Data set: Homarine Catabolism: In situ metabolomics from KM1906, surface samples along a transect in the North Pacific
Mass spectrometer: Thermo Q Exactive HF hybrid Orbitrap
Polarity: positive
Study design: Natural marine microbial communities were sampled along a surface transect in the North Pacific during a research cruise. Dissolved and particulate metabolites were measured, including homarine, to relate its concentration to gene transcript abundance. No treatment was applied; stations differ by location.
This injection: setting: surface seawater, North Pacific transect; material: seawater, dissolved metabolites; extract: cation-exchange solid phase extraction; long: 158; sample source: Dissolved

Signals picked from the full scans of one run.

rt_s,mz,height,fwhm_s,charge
20,193.002,2.8e4,31,-
20,709.516,2.7e4,14,-
20,95.019,2.6e4,20,-
20,227.668,2.4e4,16,-
20,153.102,2.3e4,34,-
20,70.041,2.0e4,16,-
21,388.212,2.8e4,22,-
21,89.060,2.6e4,39,-
21,113.046,2.3e4,13,-
21,142.004,2.2e4,30,-
21,322.910,1.8e4,10,-
21,84.045,1.8e4,17,-
21,355.369,1.8e4,9,-
21,220.170,1.8e4,7,-
22,105.045,4.6e4,91,-
22,196.081,2.1e4,23,-
22,213.078,1.7e4,12,-
22,126.067,1.7e4,14,-
22,234.206,1.5e4,8,-
23,125.082,2.0e4,71,-
23,316.285,1.8e4,7,-
23,262.238,1.8e4,23,-
23,270.038,1.7e4,23,-
23,140.082,1.7e4,22,-
24,257.071,2.4e4,25,-
24,422.870,2.2e4,80,-
24,105.070,1.8e4,22,-
24,170.154,1.8e4,15,-
24,383.114,1.8e4,12,-
25,288.113,6.9e4,78,-
25,226.054,3.5e4,21,-
25,183.030,2.4e4,85,-
25,213.160,2.2e4,31,-
25,359.205,1.8e4,6,-
25,159.121,1.5e4,15,-
25,150.092,1.5e4,8,-
25,103.095,1.5e4,18,-
25,287.121,2.2e4,54,-
25,181.015,2.0e4,41,-
25,275.278,1.9e4,13,-
25,252.025,1.9e4,66,-
25,249.185,1.8e4,82,-
27,475.298,1.8e4,13,-
27,148.035,1.7e4,40,-
27,251.223,1.7e4,12,-
28,141.114,7.2e4,12,-
29,84.058,3.9e4,63,-
29,255.075,3.8e4,79,-
29,91.051,2.5e4,36,-
29,60.058,1.6e4,37,-
29,258.086,1.7e4,7,-
29,153.077,1.7e4,16,-
29,420.333,1.6e4,8,-
32,427.141,1.5e4,11,-
33,302.306,2.5e4,23,-
33,288.254,1.5e4,27,-
33,208.155,2.1e4,31,-
33,111.081,1.7e4,16,-
33,408.369,1.6e4,9,-
33,213.094,1.5e4,70,-
36,227.661,1.9e4,19,-
36,240.919,1.9e4,79,-
36,316.285,1.6e4,26,-
36,340.042,1.5e4,13,-
37,164.107,1.6e4,13,-
39,117.066,1.7e4,81,-
40,493.328,1.9e4,29,-
40,262.144,1.8e4,61,-
40,437.346,1.7e4,74,-
40,420.332,1.7e4,56,-
40,189.149,1.6e4,64,-
40,482.406,1.6e4,27,-
40,383.115,1.5e4,8,-
41,184.038,3.3e4,82,-
41,263.042,1.8e4,59,-
41,371.327,1.8e4,52,-
42,112.051,2.6e4,55,-
42,275.278,1.8e4,69,-
42,431.385,1.8e4,15,-
42,271.167,1.7e4,11,-
42,242.063,1.5e4,18,-
43,243.055,4.6e4,81,-
43,310.061,1.8e4,26,-
43,172.145,1.5e4,10,-
44,191.111,2.0e4,48,-
45,188.027,2.3e4,74,-
46,384.359,3.7e4,57,-
46,384.146,2.3e4,23,-
46,251.223,2.0e4,8,-
46,140.082,1.8e4,7,-
46,166.144,1.6e4,19,-
47,212.033,4.9e4,68,-
47,256.059,3.0e4,113,-
49,171.186,1.6e4,12,-
49,105.034,1.5e4,12,-
51,246.243,1.8e4,84,-
52,213.065,1.9e4,47,-
52,227.656,1.8e4,11,-
52,180.102,1.7e4,17,-
53,150.092,1.6e4,19,-
53,334.310,1.5e4,9,-
53,162.985,1.5e4,52,-
54,411.057,1.7e4,69,-
54,182.027,1.6e4,8,-
55,262.238,1.8e4,23,-
55,401.888,2.0e4,36,-
57,141.984,2.1e4,61,-
57,425.267,1.8e4,68,-
57,284.295,1.7e4,18,-
57,359.205,1.5e4,40,-
57,149.014,1.5e4,28,-
57,304.248,1.8e4,39,-
57,330.264,1.7e4,32,-
57,316.321,1.5e4,14,-
57,212.165,1.5e4,11,-
57,258.279,1.5e4,41,-
58,338.056,2.1e4,73,-
59,166.975,2.4e4,82,-
59,319.055,2.0e4,91,-
59,215.164,1.7e4,14,-
59,114.128,1.5e4,31,-
60,432.239,2.0e4,8,-
60,172.097,1.9e4,33,-
60,251.223,1.7e4,44,-
60,367.332,1.6e4,32,-
60,208.935,1.5e4,22,-
63,400.888,7.2e4,104,-
63,339.088,2.6e4,62,-
65,104.037,1.9e4,38,-
65,100.040,1.6e4,53,-
65,126.092,1.5e4,23,-
66,258.086,1.7e4,47,-
67,141.091,1.8e4,26,-
68,256.166,2.3e4,75,-
68,278.903,2.0e4,31,-
68,227.649,1.8e4,32,-
68,125.096,1.6e4,43,-
69,170.154,1.6e4,26,-
70,382.877,1.9e4,80,-
71,482.406,1.7e4,32,-
71,288.254,1.5e4,36,-
71,227.201,1.5e4,25,-
72,399.109,2.1e4,21,-
73,180.045,1.7e4,18,-
74,143.107,1.8e4,16,-
75,96.056,4.5e4,11,-
75,85.052,3.6e4,6,-
75,475.299,2.6e4,7,-
75,97.051,2.2e4,10,-
76,120.056,4.0e4,8,-
76,137.057,2.0e4,5,-
76,70.041,2.0e4,9,-
76,234.207,2.0e4,9,-
76,218.212,1.9e4,53,-
76,113.046,1.6e4,8,-
77,313.176,2.5e4,40,-
77,158.097,2.0e4,27,-
77,133.064,1.7e4,47,-
77,140.082,1.7e4,20,-
78,107.061,3.0e4,30,-
78,264.160,1.8e4,24,-
78,226.211,1.7e4,39,-
78,394.353,1.6e4,17,-
78,124.040,1.7e4,9,-
78,382.130,1.6e4,9,-
81,278.212,1.9e4,6,-
81,227.643,1.7e4,18,-
82,139.050,1.5e4,17,-
82,213.160,1.5e4,35,-
85,629.196,3.6e4,6,1
85,371.102,3.2e4,7,-
85,703.215,2.5e4,7,-
85,776.234,2.2e4,5,1
86,554.177,6.6e4,6,1
86,391.074,5.0e4,7,-
86,628.196,4.8e4,6,-
86,536.166,3.3e4,12,-
86,702.214,3.0e4,7,-
86,406.139,2.3e4,5,-
87,480.158,3.9e4,7,-
87,463.131,2.3e4,7,-
87,367.998,1.9e4,6,-
87,359.054,1.8e4,8,-
87,385.948,1.8e4,7,-
88,297.083,2.1e4,9,-
88,399.892,1.8e4,77,-
88,126.075,1.7e4,92,-
89,389.112,3.3e4,10,-
89,188.027,1.7e4,6,-
89,340.349,1.7e4,68,-
89,350.327,1.6e4,9,-
89,180.045,1.6e4,8,-
90,473.265,3.6e4,8,-
90,116.053,2.6e4,102,-
90,219.048,2.4e4,28,-
90,262.144,1.9e4,20,-
90,488.301,1.8e4,7,-
91,223.064,4.4e4,8,-
91,119.086,3.3e4,24,-
91,307.097,1.8e4,11,-
